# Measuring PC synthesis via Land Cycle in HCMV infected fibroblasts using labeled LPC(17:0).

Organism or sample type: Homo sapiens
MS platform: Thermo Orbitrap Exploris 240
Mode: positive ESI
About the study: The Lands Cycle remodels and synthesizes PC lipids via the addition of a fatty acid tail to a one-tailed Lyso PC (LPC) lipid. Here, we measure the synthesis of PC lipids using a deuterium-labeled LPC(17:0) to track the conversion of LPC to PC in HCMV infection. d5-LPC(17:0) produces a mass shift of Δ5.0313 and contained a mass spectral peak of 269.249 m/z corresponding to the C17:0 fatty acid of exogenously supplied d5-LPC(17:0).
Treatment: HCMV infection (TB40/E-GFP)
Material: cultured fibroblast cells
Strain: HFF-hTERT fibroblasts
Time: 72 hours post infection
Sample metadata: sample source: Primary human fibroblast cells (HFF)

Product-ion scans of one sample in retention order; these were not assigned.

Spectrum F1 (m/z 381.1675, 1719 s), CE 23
peakList = [(381.1671,100),(352.5492,7),(312.0302,6),(280.5146,7),(182.7496,6),(138.3557,7),(127.2966,6),(103.1711,7),(93.1793,7),(75.1632,7),(69.5734,6),(56.4086,6),(55.4974,7),(55.3868,7),(55.2918,6),(55.1784,7)]

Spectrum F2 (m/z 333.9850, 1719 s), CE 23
peakList = [(284.8120,76),(204.0274,100),(140.1736,75),(107.0826,70)]

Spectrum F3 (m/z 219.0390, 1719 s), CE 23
peakList = [(219.0383,100),(200.9625,19),(177.0910,25),(166.0795,18),(142.1396,21),(134.0317,19),(61.0010,18)]

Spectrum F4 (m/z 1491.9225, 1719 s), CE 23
peakList = [(1123.0505,79),(709.2821,100),(390.3323,80),(296.2950,78),(192.1129,98)]

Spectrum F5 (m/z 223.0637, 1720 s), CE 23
peakList = [(223.0635,100),(113.1474,14),(100.9823,15),(74.9200,13),(64.9352,12)]

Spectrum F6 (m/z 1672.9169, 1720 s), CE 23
peakList = [(1456.1412,85),(866.1691,75),(740.8044,95),(699.4891,83),(611.9016,75),(553.8904,82),(496.4871,70),(493.3863,69),(480.7500,77),(342.6888,73),(269.8778,78),(261.1969,79),(244.2409,78),(165.9373,100),(161.1202,70)]

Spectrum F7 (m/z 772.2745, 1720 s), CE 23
peakList = [(731.1984,90),(343.1201,77),(192.7227,83),(171.4140,86),(169.4978,78),(80.9480,100)]

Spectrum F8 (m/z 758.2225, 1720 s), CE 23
peakList = [(758.2246,6),(503.1084,58),(429.0890,54),(415.0364,34),(377.2632,4),(359.0281,28),(355.0698,43),(341.0181,6),(313.0782,6),(299.0619,100),(295.1035,9),(281.0511,31),(239.0956,16),(225.0430,5),(221.0845,13),(202.0889,7),(167.0555,8),(149.0454,11),(130.1213,5)]

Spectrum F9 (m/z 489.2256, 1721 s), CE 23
peakList = [(489.2251,100),(480.5431,8),(460.2402,9),(378.4128,10),(330.1855,9),(328.9195,9),(180.2311,8),(78.9480,8)]

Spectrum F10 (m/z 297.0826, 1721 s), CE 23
peakList = [(278.1161,83),(256.5815,88),(235.6594,88),(209.7877,84),(173.7232,86),(156.7661,84),(97.8054,83),(90.1928,79),(89.2213,100),(85.5295,77),(75.6827,91),(52.1760,93)]

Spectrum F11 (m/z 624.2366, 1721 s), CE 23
peakList = [(456.4975,45),(369.1202,54),(295.1038,62),(270.0062,40),(239.0946,100),(203.8285,40),(150.8414,41),(147.8135,43),(143.0219,44),(140.8920,44),(93.0729,41)]

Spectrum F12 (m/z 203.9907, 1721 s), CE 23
peakList = [(203.9905,100),(174.0906,11),(158.1203,10),(117.9227,10),(80.1061,12),(75.0061,11),(73.9315,12),(65.8831,11),(52.9345,11)]

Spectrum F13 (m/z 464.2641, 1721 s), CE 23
peakList = [(440.2125,100),(407.9690,87),(334.2865,80),(131.8742,78),(130.1425,79),(112.8776,76),(100.9635,73),(88.0846,83),(50.9324,82)]

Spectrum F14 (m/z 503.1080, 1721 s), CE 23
peakList = [(415.0367,56),(359.0269,25),(299.0609,100),(281.0521,41),(255.8681,24),(240.0853,22),(227.1101,21),(129.1655,19),(57.0821,27)]

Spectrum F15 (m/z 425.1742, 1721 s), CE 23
peakList = [(425.1724,100),(403.0387,49),(182.5130,49),(84.9765,40),(67.8109,37),(58.4797,43),(56.1484,43),(51.3131,37)]

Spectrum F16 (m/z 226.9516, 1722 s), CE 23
peakList = [(188.0085,84),(140.9780,79),(118.0817,91),(116.0195,100),(90.9770,95)]

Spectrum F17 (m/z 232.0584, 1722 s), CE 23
peakList = [(232.0584,100),(227.8402,18),(202.0656,26),(118.9606,19),(51.9189,19)]

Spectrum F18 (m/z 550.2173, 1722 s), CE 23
peakList = [(461.1068,86),(419.2668,92),(377.4130,93),(308.8189,91),(204.7573,85),(203.9281,89),(176.9861,97),(166.9190,100),(99.9433,85),(62.9779,78)]

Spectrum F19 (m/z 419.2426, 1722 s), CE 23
peakList = [(414.0788,93),(207.5724,97),(200.3431,89),(182.5989,100),(148.7172,90),(66.8110,89),(55.7141,99)]

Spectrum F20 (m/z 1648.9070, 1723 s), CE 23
peakList = [(994.6836,91),(940.3285,87),(938.2737,100),(919.1094,88),(486.2495,88),(345.4319,84),(324.4644,87),(151.1635,84)]

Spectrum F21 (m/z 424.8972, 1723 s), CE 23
peakList = [(324.3349,100),(90.9629,97),(75.8909,96)]

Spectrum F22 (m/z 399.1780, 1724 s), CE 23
peakList = [(399.1776,100),(384.8501,3),(373.0474,2),(274.8163,2),(137.1363,2),(120.1345,2),(101.9658,2),(83.0533,2),(56.9501,2)]

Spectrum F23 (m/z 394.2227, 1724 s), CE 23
peakList = [(351.3199,51),(202.0890,100),(75.9856,54)]

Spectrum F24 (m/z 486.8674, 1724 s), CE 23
peakList = [(445.5063,97),(359.6591,92),(260.5680,100),(119.7224,82),(114.9291,85),(62.1953,87),(55.1578,77)]

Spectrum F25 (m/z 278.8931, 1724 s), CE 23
peakList = [(189.7776,95),(121.9322,100),(106.9829,97)]

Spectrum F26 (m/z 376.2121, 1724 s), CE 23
peakList = [(344.7035,100),(162.8045,90),(126.9539,100),(88.0057,81)]

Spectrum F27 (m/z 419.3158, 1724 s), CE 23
peakList = [(197.9928,86),(152.0516,100),(68.0004,83),(56.9056,77)]

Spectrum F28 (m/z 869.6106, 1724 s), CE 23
peakList = [(869.6096,31),(708.5417,100),(457.2659,21),(403.7587,20),(338.1046,21),(278.0769,20),(202.0889,38),(158.8734,22),(106.8844,23),(93.0577,21)]

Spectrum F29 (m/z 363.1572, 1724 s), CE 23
peakList = [(363.1559,100),(298.8586,17),(234.1784,15),(233.0548,24),(196.8135,14)]

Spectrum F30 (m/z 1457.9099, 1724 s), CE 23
peakList = [(666.9023,84),(202.4187,87),(188.9053,97),(182.0334,100)]
